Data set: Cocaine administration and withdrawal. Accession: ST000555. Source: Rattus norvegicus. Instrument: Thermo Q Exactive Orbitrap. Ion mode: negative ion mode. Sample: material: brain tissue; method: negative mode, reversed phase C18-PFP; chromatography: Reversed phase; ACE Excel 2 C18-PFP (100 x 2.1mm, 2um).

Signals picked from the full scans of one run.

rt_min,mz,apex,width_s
5.29,849.1,3.0e4,5
5.29,682.4,2.8e4,3
5.29,372.9,2.8e4,1
5.29,296.5,2.6e4,3
5.29,928.4,2.1e4,2
5.29,951.1,2.1e4,5
5.29,957.1,1.9e4,2
5.29,284.3,1.8e4,3
5.29,675.2,1.2e4,3
5.29,425.4,1.0e4,7
5.29,351.2,7.8e3,9
5.29,270.2,7.7e3,2
5.29,677.4,6.7e3,2
5.29,640.6,6.1e3,3
5.29,291.3,3.5e4,2
5.29,904.3,1.3e4,3
5.29,635.6,1.2e4,2
5.29,657.6,1.2e4,3
5.29,727.8,1.0e4,5
5.29,669.6,8.7e3,4
5.29,690.9,6.5e3,4
5.29,853.2,5.7e3,1
5.29,987.2,5.7e3,2
5.30,470.2,3.1e4,1
5.30,892.6,2.9e4,3
5.30,914.9,2.2e4,1
5.30,659.0,2.0e4,2
5.30,883.7,1.9e4,2
5.30,854.8,1.6e4,3
5.30,615.3,1.5e4,1
5.30,649.7,1.2e4,3
5.30,423.4,9.7e3,3
5.30,450.3,9.3e3,3
5.30,340.5,8.7e3,3
5.30,699.9,8.5e3,2
5.30,786.4,6.2e3,3
5.30,289.3,2.5e4,2
5.30,353.3,2.2e4,2
5.30,658.5,2.0e4,3
5.30,974.9,1.8e4,1
5.30,219.2,1.2e4,5
5.30,668.4,1.0e4,3
5.30,944.1,9.8e3,2
5.30,479.7,9.4e3,4
5.30,844.2,9.1e3,11
5.30,790.7,7.4e3,7
5.30,743.9,7.0e3,3
5.30,134.9,7.0e3,2
5.31,257.3,2.6e4,4
5.31,930.2,2.0e4,2
5.31,846.0,1.7e4,3
5.31,866.1,1.6e4,1
5.31,373.7,1.4e4,3
5.31,967.4,1.3e4,3
5.31,852.5,1.2e4,3
5.31,942.1,1.2e4,3
5.31,799.6,1.2e4,5
5.31,497.4,1.1e4,3
5.32,782.6,3.4e4,2
5.32,891.5,3.3e4,1
5.32,620.6,3.2e4,4
5.32,447.4,3.1e4,4
5.32,529.3,2.9e4,4
5.32,273.2,2.5e4,2
5.32,516.5,2.4e4,2
5.32,295.2,2.1e4,3
5.32,572.4,2.0e4,3
5.32,968.8,1.9e4,2
5.32,980.3,1.6e4,1
5.32,606.6,1.6e4,2
5.32,93.0,1.6e4,2
5.32,819.4,1.5e4,4
5.32,407.3,1.4e4,4
5.32,758.6,1.3e4,6
5.32,369.4,7.1e3,6
5.32,361.2,2.5e4,4
5.32,923.1,2.4e4,4
5.32,609.0,2.2e4,2
5.32,925.8,2.0e4,4
5.32,321.3,1.7e4,4
5.32,95.1,1.3e4,3
5.32,484.6,1.3e4,2
5.32,215.3,1.2e4,2
5.32,533.7,1.2e4,1
5.33,337.1,3.9e4,2
5.33,918.6,3.7e4,3
5.33,922.5,3.6e4,2
5.33,824.2,3.4e4,6
5.33,692.5,3.4e4,3
5.33,673.6,3.2e4,1
5.33,664.6,3.1e4,2
5.33,386.5,2.8e4,4
5.33,954.9,2.4e4,2
5.33,651.1,2.1e4,2
5.33,410.3,2.1e4,4
5.33,771.5,1.9e4,4
5.33,185.1,1.7e4,3
5.33,731.0,1.3e4,3
5.33,892.1,1.2e4,3
5.33,525.4,1.1e4,2
5.34,457.1,3.7e4,2
5.34,366.7,2.9e4,3
5.34,294.3,2.7e4,3
5.34,818.5,2.5e4,2
5.34,545.2,2.4e4,4
5.34,274.1,2.3e4,5
5.34,972.4,2.3e4,3
5.34,912.9,2.1e4,5
5.34,393.9,2.0e4,3
5.34,544.1,1.9e4,3
5.34,670.9,1.8e4,3
5.34,662.8,1.8e4,5
5.34,955.6,1.7e4,3
5.34,432.4,1.5e4,3
5.34,666.7,1.4e4,4
5.34,804.6,1.2e4,5
5.34,911.6,1.2e4,2
5.34,85.0,1.1e4,5
5.34,139.0,9.1e3,3
5.34,183.1,3.2e4,1
5.34,890.3,3.2e4,3
5.34,719.4,2.6e4,3
5.34,909.6,2.6e4,3
5.34,940.1,2.5e4,5
5.34,560.6,2.4e4,3
5.34,457.4,2.2e4,4
5.34,143.1,2.2e4,5
5.34,893.4,1.5e4,3
5.34,717.5,1.4e4,5
5.34,970.7,1.4e4,2
5.34,247.2,1.3e4,5
5.34,936.6,6.2e3,5
5.35,446.5,3.7e4,3
5.35,684.3,3.3e4,3
5.35,658.7,2.6e4,3
5.35,757.0,2.4e4,3
5.35,173.0,1.8e4,4
5.35,816.6,1.8e4,5
5.35,687.7,1.8e4,5
5.35,319.3,1.7e4,4
5.35,838.5,1.7e4,4
5.35,389.2,1.6e4,3
5.35,986.6,1.4e4,9
5.35,431.4,5.8e3,3
5.36,235.1,3.8e4,1
5.36,617.1,3.8e4,2
5.36,661.8,1.6e4,4
5.36,318.5,1.4e4,2
5.36,441.5,7.4e3,4
5.36,917.5,2.8e4,5
5.36,807.4,2.6e4,4
5.36,863.3,2.6e4,2
5.36,823.2,1.6e4,4
5.36,433.4,1.1e4,5
5.37,297.3,3.2e4,4
5.37,455.3,2.8e4,2
5.37,891.2,2.8e4,5
5.37,115.0,2.0e4,2
5.37,171.1,1.6e4,2
5.37,727.7,1.6e4,3
5.37,225.2,1.3e4,3
5.37,465.4,1.2e4,2
5.37,393.1,3.7e4,3
5.37,475.4,3.3e4,2
5.37,245.3,3.3e4,3
5.37,292.3,3.0e4,3
5.37,649.8,3.0e4,2
5.37,641.4,3.0e4,2
5.37,410.6,2.8e4,3
5.37,988.9,2.5e4,3
5.37,927.5,2.3e4,3
5.37,774.5,2.1e4,2
5.37,357.2,2.1e4,4
5.37,157.2,2.0e4,6
5.37,707.1,1.6e4,2
5.37,768.7,1.5e4,2
5.37,87.0,1.2e4,4
5.37,368.4,9.3e3,2
5.37,165.1,9.0e3,3
5.38,587.8,2.6e4,3
5.38,499.4,2.4e4,2
5.38,715.5,2.0e4,3
5.38,201.2,1.6e4,2
5.38,579.2,1.0e4,2
5.38,934.9,9.6e3,3
5.38,656.3,8.5e3,4
5.38,966.2,7.4e3,3
5.39,760.3,3.5e4,4
5.39,707.8,3.3e4,3
5.39,548.3,3.3e4,2
5.39,343.0,3.0e4,3
5.39,683.2,3.0e4,1
5.39,789.6,2.7e4,3
5.39,388.6,2.4e4,5
5.39,437.0,1.9e4,2
5.39,948.6,1.9e4,4
5.39,830.5,1.8e4,2
5.39,938.6,1.5e4,3
5.39,435.7,1.4e4,2
5.39,971.3,1.2e4,3
